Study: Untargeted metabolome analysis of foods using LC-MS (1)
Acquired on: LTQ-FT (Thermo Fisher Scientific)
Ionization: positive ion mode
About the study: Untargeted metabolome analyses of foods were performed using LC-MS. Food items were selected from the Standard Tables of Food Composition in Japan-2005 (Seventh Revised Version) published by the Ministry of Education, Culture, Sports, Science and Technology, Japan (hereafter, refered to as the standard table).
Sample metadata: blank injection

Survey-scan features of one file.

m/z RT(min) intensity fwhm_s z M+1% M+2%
325.210 66.37 2.6e3 36 - - -
448.257 66.37 2.5e3 97 - - -
336.237 66.37 2.3e3 32 - - -
396.259 66.40 2.9e3 32 - - -
374.253 66.40 2.5e3 23 - - -
564.274 66.40 2.3e3 74 - - -
690.559 66.43 3.9e3 19 - - -
392.264 66.43 3.0e3 28 - - -
359.261 66.46 4.0e3 21 - - -
325.201 66.46 2.8e3 19 - - -
394.600 66.46 2.4e3 26 - - -
638.054 66.46 2.3e3 22 - - -
527.070 66.46 2.1e3 18 - - -
343.266 66.49 4.5e3 28 - - -
380.228 66.49 4.1e3 32 - - -
613.821 66.49 3.9e3 9 - - -
426.288 66.49 3.5e3 26 - - -
690.546 66.49 3.4e3 15 - - -
346.258 66.49 2.7e3 9 - - -
1381.042 66.49 2.5e3 24 - - -
613.833 66.52 4.5e3 13 - - -
373.240 66.55 3.6e3 26 - - -
364.269 66.55 3.5e3 50 - - -
422.257 66.55 2.6e3 11 - - -
789.187 66.55 2.5e3 44 - - -
424.960 66.55 2.4e3 26 - - -
266.232 66.55 2.4e3 36 - - -
424.952 66.55 2.2e3 24 - - -
311.221 66.62 3.2e3 17 - - -
297.242 66.62 2.8e3 26 - - -
396.259 66.62 2.3e3 9 - - -
482.099 66.65 4.0e3 1527 - - -
359.261 66.68 4.5e3 27 - - -
249.206 66.68 3.4e3 20 - - -
1109.909 66.68 2.8e3 13 - - -
408.277 66.71 5.3e3 60 - - -
396.258 66.71 4.2e3 33 - - -
341.250 66.71 3.9e3 26 - - -
440.267 66.71 3.7e3 33 - - -
325.201 66.71 2.3e3 22 - - -
424.967 66.74 2.5e3 9 - - -
844.081 66.74 2.4e3 48 - - -
394.298 66.74 2.3e3 22 - - -
426.288 66.77 4.5e3 31 - - -
387.219 66.77 2.4e3 29 - - -
355.229 66.80 3.5e3 35 - - -
690.530 66.83 3.8e3 26 - - -
362.253 66.89 2.8e3 14 - - -
376.287 66.89 2.7e3 25 - - -
311.221 66.89 2.5e3 18 - - -
297.242 66.89 2.3e3 26 - - -
613.799 66.92 4.0e3 7 - - -
690.521 66.92 3.5e3 9 - - -
789.162 66.92 2.4e3 7 - - -
343.211 66.92 2.3e3 24 - - -
341.250 66.95 3.4e3 11 - - -
422.257 66.95 3.1e3 25 - - -
448.259 66.95 2.2e3 34 - - -
408.277 66.98 5.4e3 14 - - -
373.240 66.98 3.5e3 28 - - -
360.238 66.98 3.3e3 28 - - -
249.206 67.01 4.1e3 125 - - -
364.269 67.01 3.7e3 28 - - -
392.264 67.01 2.7e3 29 - - -
318.227 67.01 2.2e3 43 - - -
552.458 67.04 2.2e3 11 - - -
440.267 67.07 3.0e3 8 - - -
552.448 67.07 2.9e3 15 - - -
266.232 67.07 2.2e3 24 - - -
380.227 67.10 3.3e3 15 - - -
327.271 67.10 2.5e3 39 - - -
346.258 67.17 2.9e3 39 - - -
390.266 67.20 4.1e3 56 - - -
359.261 67.20 4.0e3 28 - - -
1109.924 67.20 3.0e3 14 - - -
266.232 67.20 2.4e3 28 - - -
450.221 67.20 2.2e3 33 - - -
357.245 67.26 4.7e3 10 - - -
1381.047 67.26 2.6e3 43 - - -
613.839 67.30 3.9e3 10 - - -
394.298 67.30 2.3e3 45 - - -
392.264 67.32 2.9e3 21 - - -
458.277 67.32 2.7e3 30 - - -
424.959 67.32 2.2e3 11 - - -
311.221 67.32 2.2e3 23 - - -
440.267 67.36 3.7e3 17 - - -
343.266 67.39 4.9e3 39 - - -
426.288 67.39 3.8e3 21 - - -
380.227 67.39 3.5e3 17 - - -
360.237 67.39 3.4e3 26 - - -
364.269 67.42 3.4e3 15 - - -
198.185 67.42 2.9e3 130 - - -
387.219 67.42 2.7e3 30 - - -
424.962 67.45 3.0e3 22 - - -
311.221 67.45 2.9e3 7 - - -
422.256 67.45 2.6e3 28 - - -
747.863 67.45 2.3e3 9 - - -
396.259 67.48 2.8e3 55 - - -
516.229 67.48 2.3e3 151 - - -
789.201 67.51 2.8e3 32 - - -
380.227 67.54 3.4e3 17 - - -
311.221 67.57 3.2e3 19 - - -
376.287 67.57 3.0e3 43 - - -
448.257 67.60 2.4e3 50 - - -
343.211 67.60 2.3e3 18 - - -
690.551 67.64 4.0e3 24 - - -
613.826 67.64 3.9e3 22 - - -
424.956 67.64 2.8e3 8 - - -
552.441 67.64 2.7e3 34 - - -
327.271 67.67 3.4e3 32 - - -
394.604 67.67 2.9e3 28 - - -
297.242 67.67 2.7e3 11 - - -
842.107 67.67 2.2e3 80 - - -
364.269 67.70 3.9e3 17 - - -
360.238 67.70 3.6e3 41 - - -
373.240 67.73 4.9e3 60 - - -
341.250 67.73 3.9e3 36 - - -
387.219 67.76 2.6e3 46 - - -
325.200 67.76 2.2e3 57 - - -
343.266 67.79 4.8e3 28 - - -
690.569 67.79 3.8e3 8 - - -
552.458 67.79 2.8e3 27 - - -
355.230 67.82 5.2e3 40 - - -
327.271 67.82 2.5e3 15 - - -
404.282 67.82 2.2e3 34 - - -
359.261 67.86 4.3e3 45 1 31 -
364.269 67.86 4.1e3 21 - - -
394.603 67.86 2.6e3 17 - - -
392.264 67.86 2.3e3 27 - - -
371.224 67.86 2.1e3 32 - - -
346.258 67.89 4.0e3 51 - - -
376.232 67.89 2.1e3 68 - - -
690.559 67.92 4.0e3 30 - - -
394.610 67.92 3.1e3 15 - - -
1381.073 67.92 2.9e3 47 - - -
313.237 67.92 2.2e3 36 - - -
516.723 67.95 2.3e3 78 - - -
390.267 67.99 5.0e3 73 - - -
613.841 67.99 3.6e3 13 - - -
480.810 68.02 2.3e3 240 - - -
394.298 68.02 2.3e3 28 - - -
422.256 68.02 2.3e3 23 - - -
355.229 68.05 4.1e3 11 - - -
481.132 68.08 5.3e3 481 - - -
343.211 68.08 2.4e3 24 - - -
552.470 68.11 2.6e3 8 - - -
426.288 68.14 4.3e3 45 - - -
376.287 68.14 2.7e3 43 - - -
327.271 68.14 2.5e3 24 - - -
346.258 68.17 4.1e3 11 - - -
355.230 68.20 4.8e3 11 - - -
392.287 68.20 3.0e3 30 - - -
552.432 68.20 2.9e3 30 - - -
690.542 68.23 3.4e3 24 - - -
440.267 68.29 3.2e3 34 - - -
396.259 68.29 3.0e3 21 - - -
750.984 68.29 2.5e3 114 - - -
426.288 68.32 4.6e3 11 - - -
552.449 68.32 3.1e3 11 - - -
362.253 68.32 2.6e3 17 - - -
341.250 68.35 4.3e3 36 - - -
422.256 68.38 2.4e3 23 - - -
1109.992 68.38 2.3e3 32 - - -
378.248 68.41 5.6e3 7 1 30 -
343.266 68.41 5.1e3 37 - - -
346.258 68.41 4.0e3 24 - - -
440.267 68.41 3.2e3 26 - - -
357.245 68.44 4.1e3 63 - - -
297.242 68.44 2.8e3 30 - - -
360.238 68.44 2.8e3 30 - - -
458.278 68.44 2.4e3 39 - - -
520.966 68.44 2.2e3 23 - - -
364.269 68.47 4.7e3 23 - - -
426.288 68.47 4.5e3 21 - - -
613.820 68.50 4.3e3 17 - - -
690.548 68.50 4.0e3 10 - - -
355.230 68.50 3.7e3 10 - - -
424.959 68.50 3.1e3 14 - - -
376.287 68.50 2.9e3 14 - - -
311.221 68.50 2.8e3 45 - - -
392.287 68.50 2.6e3 7 - - -
325.210 68.50 2.6e3 12 - - -
373.240 68.52 4.0e3 10 - - -
1381.050 68.52 2.7e3 14 - - -
329.232 68.52 2.3e3 39 - - -
341.250 68.55 4.3e3 10 - - -
394.601 68.55 2.4e3 23 - - -
413.233 68.55 2.2e3 36 - - -
613.797 68.58 3.0e3 23 - - -
355.229 68.61 3.9e3 14 - - -
360.238 68.61 3.4e3 44 - - -
1110.025 68.61 2.8e3 13 - - -
690.555 68.67 3.6e3 11 - - -
198.185 68.67 3.2e3 21 - - -
613.830 68.67 3.1e3 7 - - -
394.298 68.67 2.5e3 40 - - -
413.232 68.67 2.4e3 9 - - -
364.269 68.70 5.5e3 22 - - -
392.287 68.70 3.0e3 27 - - -
313.237 68.70 2.1e3 29 - - -
359.261 68.73 4.3e3 23 - - -
341.250 68.76 4.7e3 13 - - -
198.185 68.76 2.7e3 29 - - -
426.288 68.80 5.0e3 13 1 21 -
373.240 68.80 4.7e3 20 - - -
690.570 68.80 3.9e3 31 - - -
552.458 68.80 2.7e3 27 - - -
789.218 68.80 2.6e3 11 - - -
311.221 68.80 2.6e3 13 - - -
1381.096 68.83 2.4e3 22 - - -
394.618 68.83 2.3e3 20 - - -
424.974 68.83 2.3e3 22 - - -
424.962 68.86 2.4e3 33 - - -
520.085 68.86 2.3e3 418 - - -
341.250 68.92 4.6e3 14 - - -
346.258 68.92 4.0e3 25 - - -
690.556 68.95 3.6e3 12 - - -
440.267 68.95 3.5e3 54 - - -
404.282 68.95 2.9e3 33 - - -
424.968 68.95 2.4e3 27 - - -
355.230 68.98 3.9e3 31 1 31 -
359.261 68.98 3.8e3 14 - - -
426.288 69.00 4.5e3 39 - - -
376.287 69.00 3.4e3 52 - - -
343.266 69.03 5.7e3 18 - - -
957.120 69.03 2.6e3 244 - - -
364.269 69.07 4.6e3 20 - - -
373.240 69.07 4.4e3 15 - - -
479.849 69.07 3.6e3 112 - - -
516.724 69.07 2.1e3 211 - - -
327.271 69.10 3.3e3 50 - - -
422.256 69.10 2.8e3 66 - - -
392.287 69.10 2.8e3 26 - - -
325.201 69.10 2.3e3 13 - - -
346.258 69.13 4.2e3 17 - - -
390.267 69.16 4.0e3 42 - - -
413.233 69.16 3.0e3 17 - - -
376.232 69.16 2.2e3 37 - - -
341.250 69.19 4.7e3 15 - - -
359.261 69.19 4.3e3 11 1 32 -
297.242 69.19 2.7e3 9 - - -
424.955 69.22 3.1e3 17 - - -
198.185 69.25 2.2e3 19 - - -
373.240 69.28 4.8e3 15 1 28 -
387.220 69.28 2.8e3 32 - - -
424.968 69.31 2.3e3 13 - - -
364.269 69.37 4.6e3 17 - - -
424.971 69.37 2.6e3 25 - - -
690.560 69.41 3.6e3 32 - - -
249.206 69.41 3.4e3 30 - - -
355.230 69.44 4.9e3 11 - - -
266.232 69.44 2.2e3 27 - - -
346.258 69.47 5.8e3 25 - - -
360.238 69.47 4.1e3 17 - - -
311.221 69.47 3.6e3 43 - - -
613.859 69.47 2.8e3 17 - - -
1110.153 69.47 2.5e3 10 - - -
343.266 69.53 5.0e3 23 - - -
690.573 69.53 3.3e3 21 - - -
327.271 69.53 3.1e3 19 - - -
392.263 69.53 2.8e3 32 - - -
295.226 69.53 2.1e3 17 - - -
364.269 69.56 5.0e3 15 - - -
359.261 69.56 4.7e3 46 - - -
373.240 69.56 4.7e3 27 - - -
613.845 69.56 3.2e3 11 - - -
297.242 69.60 2.9e3 23 - - -
422.256 69.60 2.5e3 25 - - -
1381.090 69.60 2.3e3 10 - - -
276.217 69.60 2.2e3 8 - - -
343.266 69.66 5.2e3 15 - - -
390.267 69.70 4.5e3 42 - - -
297.242 69.70 2.5e3 17 - - -
424.982 69.73 2.8e3 15 - - -
552.471 69.73 2.6e3 21 - - -
394.625 69.73 2.2e3 17 - - -
690.585 69.76 3.6e3 17 - - -
458.277 69.76 2.2e3 34 - - -
426.288 69.79 5.6e3 12 - - -
355.230 69.79 4.5e3 27 - - -
311.221 69.79 3.8e3 29 - - -
327.271 69.79 2.7e3 11 - - -
198.185 69.82 3.1e3 24 - - -
613.873 69.82 2.3e3 10 - - -
346.258 69.85 4.0e3 8 - - -
552.482 69.85 2.6e3 13 - - -
343.266 69.92 5.4e3 12 - - -
373.240 69.92 5.2e3 18 - - -
360.238 69.92 3.3e3 37 - - -
413.233 69.92 2.9e3 24 - - -
266.232 69.92 2.6e3 26 - - -
426.288 69.95 5.2e3 28 - - -
440.267 69.95 3.5e3 33 - - -
422.256 69.99 2.2e3 10 - - -
295.226 69.99 2.1e3 39 - - -
613.821 70.02 4.0e3 10 - - -
357.245 70.02 3.0e3 30 - - -
396.259 70.02 2.6e3 27 - - -
394.602 70.02 2.4e3 12 - - -
355.229 70.05 5.1e3 14 - - -
422.293 70.05 3.1e3 69 - - -
346.258 70.09 5.0e3 20 - - -
424.962 70.09 2.7e3 12 - - -
325.201 70.09 2.3e3 36 - - -
249.206 70.12 3.7e3 27 - - -
343.266 70.15 4.7e3 20 - - -
404.282 70.15 2.3e3 10 - - -
613.841 70.18 4.3e3 37 - - -
690.570 70.18 3.6e3 29 - - -
535.838 70.18 3.4e3 12 - - -
327.271 70.18 2.9e3 8 - - -
789.211 70.18 2.7e3 30 - - -
413.233 70.18 2.1e3 12 - - -
341.250 70.22 4.9e3 19 - - -
325.210 70.22 2.5e3 24 - - -
378.248 70.25 5.1e3 20 - - -
396.259 70.25 2.4e3 16 - - -
359.261 70.28 4.1e3 43 - - -
422.256 70.28 3.7e3 23 - - -
346.258 70.32 5.6e3 20 - - -
228.194 70.32 3.3e3 18 - - -
297.241 70.32 2.3e3 21 - - -
311.221 70.35 3.7e3 25 - - -
373.240 70.35 3.7e3 10 - - -
327.271 70.35 3.6e3 20 - - -
1110.239 70.35 2.5e3 8 - - -
228.195 70.38 5.5e3 25 - - -
376.287 70.38 3.0e3 59 - - -
394.298 70.38 2.9e3 88 - - -
387.219 70.38 2.6e3 31 - - -
458.278 70.38 2.4e3 14 - - -
448.258 70.38 2.4e3 98 - - -
313.237 70.38 2.2e3 66 - - -
357.245 70.41 3.8e3 12 - - -
355.230 70.44 5.3e3 27 - - -
424.966 70.44 2.5e3 41 - - -
373.240 70.48 4.3e3 36 - - -
512.272 70.48 3.0e3 6 - - -
480.169 70.48 2.5e3 15 - - -
199.988 70.51 5.7e3 10 - - -
613.831 70.51 3.6e3 25 - - -
227.983 70.51 3.6e3 10 - - -
359.261 70.54 4.0e3 22 - - -
344.269 70.54 2.1e3 15 - - -
343.266 70.57 5.5e3 42 - - -
360.238 70.57 2.4e3 18 - - -
552.441 70.57 2.3e3 17 - - -
355.230 70.64 5.6e3 14 - - -
392.287 70.64 3.4e3 36 - - -
552.456 70.64 2.6e3 20 - - -
789.213 70.67 2.7e3 16 - - -
378.248 70.70 5.7e3 28 - - -
329.232 70.70 2.2e3 24 - - -
750.984 70.74 2.8e3 138 - - -
341.250 70.77 5.0e3 31 - - -
440.267 70.80 4.1e3 45 - - -
198.185 70.80 2.3e3 85 - - -
391.251 70.80 2.2e3 29 - - -
346.258 70.84 5.2e3 25 - - -
613.822 70.84 3.5e3 29 - - -
394.604 70.84 2.5e3 46 - - -
311.221 70.88 4.4e3 43 - - -
243.177 70.88 2.9e3 25 - - -
413.232 70.88 2.2e3 43 - - -
360.238 70.91 3.2e3 29 - - -
357.245 70.95 4.3e3 33 - - -
440.267 70.95 3.6e3 17 - - -
404.282 70.95 2.8e3 54 - - -
395.222 70.95 2.7e3 13 - - -
378.285 70.95 2.6e3 47 - - -
313.237 70.95 2.6e3 27 - - -
325.200 70.95 2.5e3 10 - - -
279.159 70.95 2.4e3 19 - - -
392.264 70.95 2.4e3 76 - - -
458.278 70.95 2.2e3 35 - - -
341.250 70.98 5.3e3 25 - - -
355.230 70.98 5.0e3 21 - - -
394.298 70.98 2.3e3 27 - - -
690.537 70.98 2.1e3 23 - - -
371.224 70.98 2.1e3 33 - - -
249.206 71.02 3.5e3 27 - - -
394.610 71.02 3.2e3 10 - - -
552.447 71.02 3.2e3 23 - - -
346.258 71.05 5.5e3 14 - - -
690.553 71.05 3.8e3 17 - - -
789.199 71.05 2.9e3 52 - - -
450.785 71.05 2.2e3 35 - - -
327.271 71.08 4.3e3 43 - - -
199.987 71.08 2.6e3 10 - - -
360.274 71.08 2.5e3 19 - - -
373.240 71.12 4.6e3 14 - - -
266.232 71.12 2.6e3 35 - - -
516.231 71.12 2.4e3 150 - - -
613.846 71.15 4.6e3 31 - - -
390.267 71.19 5.3e3 16 - - -
690.577 71.19 3.8e3 29 - - -
360.238 71.19 2.5e3 43 - - -
502.247 71.19 2.4e3 21 - - -
343.266 71.22 5.3e3 12 - - -
404.282 71.22 2.3e3 16 - - -
